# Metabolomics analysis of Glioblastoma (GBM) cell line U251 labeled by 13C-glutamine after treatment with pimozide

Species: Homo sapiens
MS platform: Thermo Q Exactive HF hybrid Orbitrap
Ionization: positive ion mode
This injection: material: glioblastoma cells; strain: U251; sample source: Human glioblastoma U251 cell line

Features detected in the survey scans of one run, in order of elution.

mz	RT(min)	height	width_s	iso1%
146.980	5.58	2.7e5	58	-
229.154	5.60	2.6e5	4	-
332.561	5.61	6.0e5	21	-
144.080	5.61	2.4e5	3	-
218.138	5.61	5.0e5	19	-
664.114	5.62	6.2e5	24	28
345.130	5.62	1.9e5	19	-
287.089	5.67	2.8e5	18	-
271.115	5.67	4.2e5	19	-
120.102	5.67	2.1e5	38	-
333.062	5.67	1.8e5	16	-
269.136	5.67	2.1e5	22	-
255.120	5.69	1.5e5	22	-
197.053	5.70	2.4e5	6	-
97.076	5.70	1.5e5	7	-
60.056	5.71	2.1e5	41	-
283.115	5.71	2.0e5	18	-
343.172	5.72	1.5e5	14	-
385.183	5.72	1.8e5	19	-
345.151	5.72	3.5e5	19	22
292.073	5.73	2.4e5	3	-
327.141	5.73	1.9e5	9	-
373.124	5.73	1.6e5	15	-
311.146	5.73	1.5e5	19	-
148.060	5.73	5.1e5	7	-
248.149	5.73	3.7e5	6	-
199.180	5.73	2.8e5	4	-
329.156	5.73	4.2e5	19	-
285.130	5.73	2.5e5	19	-
403.194	5.73	2.1e5	18	-
341.156	5.73	1.8e5	18	-
359.167	5.73	1.6e5	16	-
267.120	5.73	1.5e5	19	-
361.125	5.74	2.6e5	17	-
299.089	5.74	1.7e5	18	-
122.081	5.74	6.2e5	49	5
211.069	5.75	4.1e5	5	9
357.151	5.75	1.9e5	14	-
212.053	5.75	7.9e5	4	9
190.071	5.75	5.5e5	4	-
130.050	5.75	5.3e5	6	-
74.096	5.76	9.9e5	9	5
158.117	5.77	4.2e5	5	-
158.154	5.77	1.0e6	3	-
434.166	5.78	1.5e5	2	-
189.087	5.78	4.7e5	7	-
160.108	5.78	2.8e5	4	-
354.164	5.78	2.1e5	2	-
560.304	5.78	1.5e5	2	-
500.245	5.79	5.7e5	5	-
482.237	5.79	1.9e5	4	-
473.256	5.79	1.6e5	5	-
228.027	5.79	2.2e5	4	-
546.290	5.79	4.6e5	5	-
353.204	5.79	2.2e5	5	-
557.326	5.79	1.8e5	1	-
426.209	5.79	6.0e5	5	-
355.149	5.79	4.6e5	4	-
61.160	5.79	1.7e5	3	-
440.225	5.79	2.5e5	5	-
188.068	5.80	7.7e5	3	-
454.240	5.80	2.1e5	2	-
130.159	5.80	6.8e5	124	-
152.057	5.80	6.4e5	3	-
93.070	5.80	4.3e5	3	-
210.050	5.80	3.7e5	2	-
576.298	5.80	2.5e5	2	-
121.064	5.80	2.5e5	2	-
95.049	5.80	2.2e5	2	-
306.059	5.80	2.0e5	2	-
121.078	5.80	3.8e5	3	-
119.073	5.80	2.9e5	1	-
105.070	5.80	2.4e5	3	-
91.054	5.80	8.8e5	3	-
118.065	5.80	7.9e5	3	-
77.039	5.80	2.2e5	2	-
61.162	5.80	2.0e5	3	-
102.046	5.81	3.1e5	2	-
562.282	5.81	4.4e5	4	-
204.042	5.81	4.0e5	2	-
574.283	5.81	2.8e5	4	-
775.394	5.81	2.6e5	1	32
280.026	5.81	2.5e5	2	-
331.164	5.81	5.1e5	2	-
502.263	5.81	4.2e5	5	-
484.251	5.81	4.1e5	5	-
558.288	5.81	3.1e5	4	-
636.319	5.81	1.6e5	4	-
470.236	5.81	2.9e5	5	-
232.024	5.81	2.2e5	3	-
472.252	5.82	6.4e5	5	-
380.111	5.82	3.0e5	11	-
428.224	5.82	2.8e5	3	-
544.274	5.82	2.3e5	4	-
514.263	5.82	2.2e5	4	-
486.268	5.82	2.1e5	2	-
488.247	5.82	8.3e5	5	-
414.209	5.82	5.4e5	6	26
528.278	5.82	3.4e5	5	-
410.214	5.82	2.2e5	2	-
512.247	5.82	1.8e5	1	-
247.998	5.82	1.6e5	3	-
463.351	5.82	1.5e5	4	-
620.324	5.82	1.8e5	2	-
438.210	5.83	2.2e5	5	-
560.304	5.83	1.5e5	2	-
290.116	5.83	1.6e5	2	-
489.251	5.83	2.4e5	5	-
602.316	5.83	2.0e5	2	-
237.087	5.83	3.8e5	2	-
229.154	5.83	2.9e5	10	-
181.108	5.83	2.2e5	3	-
179.106	5.84	1.5e5	5	-
192.065	5.84	3.2e5	3	-
241.154	5.84	8.9e5	21	-
222.112	5.84	4.3e5	43	-
354.211	5.84	2.2e5	5	-
304.174	5.84	1.8e5	4	-
280.175	5.86	1.6e5	4	-
157.086	5.86	1.8e5	5	-
361.125	5.86	1.9e5	3	-
366.211	5.86	1.9e5	4	-
338.217	5.86	1.6e5	4	-
287.089	5.87	1.6e5	3	-
271.115	5.87	2.1e5	3	-
329.156	5.87	1.9e5	4	-
139.050	5.87	2.1e5	5	-
219.079	5.88	3.8e5	7	-
177.069	5.88	3.5e5	3	-
512.306	5.90	4.2e5	6	-
321.164	5.90	3.1e5	4	-
362.216	5.90	2.5e5	16	-
554.312	5.90	2.1e5	3	-
130.065	5.90	7.1e5	3	-
144.102	5.90	2.4e5	7	-
529.303	5.90	2.3e5	2	-
221.092	5.91	6.2e5	11	-
436.253	5.91	3.7e5	7	-
203.081	5.91	2.1e5	16	-
522.289	5.91	2.2e5	6	-
637.353	5.92	4.3e5	3	43
154.084	5.92	2.7e5	2	-
176.065	5.92	2.2e5	2	-
528.301	5.92	5.8e5	6	-
318.190	5.92	3.2e5	19	-
410.237	5.92	2.5e5	18	-
378.211	5.92	1.9e5	7	-
176.073	5.92	1.5e5	3	-
87.093	5.92	1.8e5	1	-
246.042	5.92	1.7e5	3	-
332.206	5.93	1.9e5	7	-
192.069	5.93	4.8e5	3	-
541.302	5.93	1.6e5	2	-
166.072	5.93	5.6e5	4	-
229.103	5.93	2.0e5	5	-
598.341	5.93	1.9e5	3	-
222.079	5.93	1.8e5	3	-
398.237	5.93	1.8e5	4	-
199.063	5.93	4.7e5	2	-
130.086	5.93	1.8e5	6	-
584.325	5.93	1.8e5	2	-
426.232	5.93	1.7e5	5	-
450.269	5.94	5.1e5	7	-
269.107	5.94	2.3e5	6	-
348.200	5.94	2.0e5	6	-
614.334	5.94	1.8e5	4	-
496.273	5.94	1.8e5	3	-
525.307	5.94	1.6e5	2	-
396.221	5.94	1.6e5	5	-
466.263	5.94	7.9e5	6	24
394.242	5.94	4.3e5	8	-
468.279	5.94	4.0e5	7	32
510.289	5.94	3.0e5	6	-
480.278	5.94	2.8e5	6	-
568.331	5.94	2.5e5	6	-
586.341	5.94	2.4e5	6	52
602.336	5.94	2.4e5	5	27
422.237	5.94	2.3e5	4	-
484.274	5.94	1.9e5	3	-
513.307	5.94	1.8e5	3	-
290.116	5.94	1.8e5	2	-
408.221	5.94	1.8e5	4	-
580.331	5.94	1.6e5	2	-
392.227	5.94	7.6e5	8	-
540.300	5.94	4.4e5	5	-
542.316	5.94	2.6e5	6	-
478.263	5.94	2.1e5	6	-
420.258	5.94	2.5e5	5	-
434.237	5.94	1.5e5	3	-
319.222	5.95	1.5e5	3	-
526.321	5.95	1.5e5	3	-
508.310	5.95	1.5e5	4	-
69.045	5.96	3.3e5	5	-
364.232	5.96	1.5e5	6	-
215.138	5.96	4.4e5	5	-
776.414	5.97	9.0e5	4	87
345.151	5.97	1.5e5	5	-
777.918	5.97	1.6e5	2	-
361.125	5.98	1.5e5	4	-
146.980	5.99	1.7e5	6	-
